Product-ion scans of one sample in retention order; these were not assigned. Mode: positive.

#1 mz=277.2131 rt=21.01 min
{"msms": [[59.9680,4],[69.0700,4],[77.9017,3],[83.0854,6],[95.0857,4],[109.1013,4],[124.0822,3],[124.9415,4],[124.9473,3],[155.1679,3],[181.1012,100],[193.1013,6],[195.1167,9],[207.1169,38],[210.1571,9],[221.1324,5],[235.1685,4],[258.9556,3],[267.2793,3],[277.2137,20]]}

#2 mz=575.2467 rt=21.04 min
{"msms": [[116.0232,10],[117.0311,100],[180.9930,14],[353.2811,5],[371.1623,65],[417.2428,24]]}

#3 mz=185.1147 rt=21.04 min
{"msms": [[70.0175,2],[70.9563,3],[77.8776,3],[120.8996,3],[139.0421,7],[140.8168,3],[157.1009,4],[167.1064,4],[171.0146,5],[173.1945,3],[185.1150,100]]}

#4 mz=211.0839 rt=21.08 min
{"msms": [[70.8769,4],[98.9844,6],[207.7985,10],[207.8099,9],[211.0843,100]]}

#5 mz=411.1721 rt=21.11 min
{"msms": [[80.9478,32],[90.9767,14],[117.0311,100],[158.9641,5],[180.9931,11],[216.9225,10],[242.9544,5],[242.9723,4],[275.0000,4],[285.1799,4],[296.9800,3],[301.6913,3],[343.1310,5],[343.2219,4],[346.9729,6],[364.9841,5],[375.1964,7]]}

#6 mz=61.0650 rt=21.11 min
{"msms": [[59.0002,1],[61.0650,100]]}

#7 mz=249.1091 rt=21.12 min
{"msms": [[81.0697,1],[109.1013,1],[118.0776,1],[121.1010,1],[137.1325,1],[150.0676,2],[161.0962,12],[175.1478,1],[176.1196,1],[189.1642,1],[193.1221,1],[212.2630,1],[231.1741,4],[249.1095,100]]}

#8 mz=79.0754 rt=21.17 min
{"msms": [[61.0108,36],[62.0186,7],[63.9979,100]]}

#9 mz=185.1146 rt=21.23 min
{"msms": [[60.0706,3],[74.0311,4],[139.0422,3],[139.8957,3],[153.0889,3],[157.1019,3],[185.1151,100]]}

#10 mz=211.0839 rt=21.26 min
{"msms": [[114.8909,5],[118.1346,4],[156.9954,4],[180.7817,4],[182.1729,4],[207.8240,14],[211.0843,100]]}

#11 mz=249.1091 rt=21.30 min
{"msms": [[118.0775,4],[150.0676,5],[161.0961,63],[176.1198,6],[231.1740,4],[249.1095,100]]}

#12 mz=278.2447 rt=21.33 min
{"msms": [[58.0653,46],[163.1350,5],[184.9180,5],[185.8966,6],[205.1010,7],[212.7881,10],[234.2799,5],[260.2005,5],[272.8250,5],[278.2452,100]]}

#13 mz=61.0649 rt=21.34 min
{"msms": [[61.0398,11],[61.0649,100],[61.0843,28]]}

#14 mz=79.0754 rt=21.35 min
{"msms": [[61.0108,36],[62.0186,9],[62.9900,4],[63.9979,100]]}

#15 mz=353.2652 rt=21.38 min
{"msms": [[52.0255,5],[59.0492,8],[80.9478,57],[90.9767,68],[142.9386,12],[158.9641,23],[192.1006,7],[218.0264,6],[348.1298,5],[353.2657,100]]}

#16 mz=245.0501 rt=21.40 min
{"msms": [[115.0390,4],[171.0146,3],[187.0092,6],[201.0246,100],[215.0402,35],[217.0194,7],[231.0349,92],[245.0519,14]]}

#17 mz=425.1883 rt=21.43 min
{"msms": [[59.0492,5],[80.9479,25],[90.9767,9],[117.0311,100],[180.9928,6],[281.1361,4],[299.1954,32],[357.1467,56],[365.1926,10],[389.2113,6]]}

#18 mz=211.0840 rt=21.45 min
{"msms": [[55.0316,4],[63.9710,4],[94.0084,5],[98.9842,5],[121.8385,4],[169.1010,5],[179.2272,4],[183.1173,4],[211.0843,100]]}

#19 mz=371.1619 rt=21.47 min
{"msms": [[52.9385,1],[61.0600,1],[63.0625,1],[81.0211,1],[89.0597,2],[91.0574,4],[117.1314,1],[133.0858,1],[154.8812,1],[168.0213,1],[206.9730,5],[265.8816,1],[285.0090,2],[329.1934,1],[371.1624,100]]}

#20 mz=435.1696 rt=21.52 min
{"msms": [[90.9767,24],[218.0456,3],[240.0275,10],[299.1954,100]]}

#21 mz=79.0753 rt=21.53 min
{"msms": [[61.0108,33],[62.0186,7],[62.9901,3],[63.9979,100]]}

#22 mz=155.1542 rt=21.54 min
{"msms": [[73.0761,14],[98.9843,7],[106.9436,18],[108.9593,30],[109.1012,1],[118.9432,2],[120.9592,8],[122.9749,23],[124.9542,6],[126.9698,2],[127.0153,1],[136.9541,4],[137.0961,1],[138.9697,3],[140.9854,2],[150.9697,1],[152.9858,1],[155.1543,100]]}

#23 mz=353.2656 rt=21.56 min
{"msms": [[53.9745,2],[59.0492,2],[74.0886,2],[80.9479,19],[90.9767,17],[142.9386,2],[158.9642,7],[173.8874,2],[203.2582,2],[208.9023,4],[301.6721,2],[353.2657,100]]}

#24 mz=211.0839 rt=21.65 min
{"msms": [[63.0316,5],[64.8847,5],[85.1105,5],[98.9841,7],[118.8747,5],[127.9104,5],[175.9830,5],[211.0845,100]]}

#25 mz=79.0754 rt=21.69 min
{"msms": [[61.0108,36],[62.0186,7],[62.9900,4],[63.9979,100]]}

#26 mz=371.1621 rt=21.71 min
{"msms": [[54.9017,1],[73.0471,1],[80.9478,1],[84.8705,1],[89.0598,2],[91.0574,4],[274.9874,1],[343.0730,1],[365.7874,1],[371.1625,100]]}

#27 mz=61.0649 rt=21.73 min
{"msms": [[61.0398,11],[61.0650,100],[61.0843,35]]}

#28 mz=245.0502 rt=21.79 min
{"msms": [[90.9767,4],[115.0388,4],[171.0141,4],[187.0088,7],[201.0246,97],[208.1419,7],[213.0246,4],[215.0401,34],[217.0192,8],[231.0349,100],[245.0525,19]]}

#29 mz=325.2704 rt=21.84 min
{"msms": [[62.8981,1],[71.0854,2],[86.0965,2],[127.0425,1],[142.9387,1],[148.8461,1],[150.8260,1],[175.0358,1],[207.9808,3],[223.0755,3],[233.0591,2],[281.8459,1],[293.2999,1],[325.2708,100]]}

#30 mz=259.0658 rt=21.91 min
{"msms": [[185.0297,4],[201.0245,10],[207.8682,4],[215.0402,100],[231.0355,5],[245.0506,69]]}

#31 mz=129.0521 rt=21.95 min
{"msms": [[56.9612,54],[74.0964,100],[112.0759,61],[129.0524,64]]}

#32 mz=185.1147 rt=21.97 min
{"msms": [[77.0002,3],[83.0854,5],[129.1443,4],[149.1325,5],[153.0889,5],[170.9905,3],[185.1150,100]]}

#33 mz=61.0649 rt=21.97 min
{"msms": [[61.0398,12],[61.0650,100],[61.0843,35]]}

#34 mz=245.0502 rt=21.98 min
{"msms": [[171.0144,3],[187.0090,6],[201.0246,100],[213.1098,3],[215.0402,31],[217.0191,9],[231.0350,92],[245.0515,17]]}

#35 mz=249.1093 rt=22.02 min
{"msms": [[118.0775,1],[133.1014,1],[150.0677,2],[160.1249,1],[161.0962,14],[165.1280,1],[176.1198,1],[205.1961,1],[220.0207,1],[231.1374,1],[231.1741,3],[249.1097,100]]}

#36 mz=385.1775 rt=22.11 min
{"msms": [[54.0640,1],[106.1300,1],[117.9866,1],[124.1215,1],[137.9910,1],[138.8670,1],[189.1861,1],[327.0999,4],[351.1365,1],[363.3558,1],[371.7788,1],[385.1781,100]]}

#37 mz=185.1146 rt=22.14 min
{"msms": [[56.0452,3],[108.0932,3],[138.0527,4],[139.0424,5],[153.0886,6],[163.0168,3],[169.1628,5],[171.0146,4],[185.1150,100]]}

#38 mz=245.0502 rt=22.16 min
{"msms": [[115.0391,3],[187.0089,10],[201.0246,100],[215.0401,37],[217.0193,9],[217.0611,3],[231.0349,88],[245.0506,20]]}

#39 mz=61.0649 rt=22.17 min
{"msms": [[61.0398,11],[61.0650,100],[61.0843,40]]}

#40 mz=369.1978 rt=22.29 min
{"msms": [[90.9767,20],[301.2110,100]]}

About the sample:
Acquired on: Q Exactive HF
This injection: setting: river, Luxembourg monitoring; material: river surface water; extract: solid-phase extraction (HLB disk), acetonitrile/water 10:90; method: LC-HRMS Q Exactive HF, positive mode
Data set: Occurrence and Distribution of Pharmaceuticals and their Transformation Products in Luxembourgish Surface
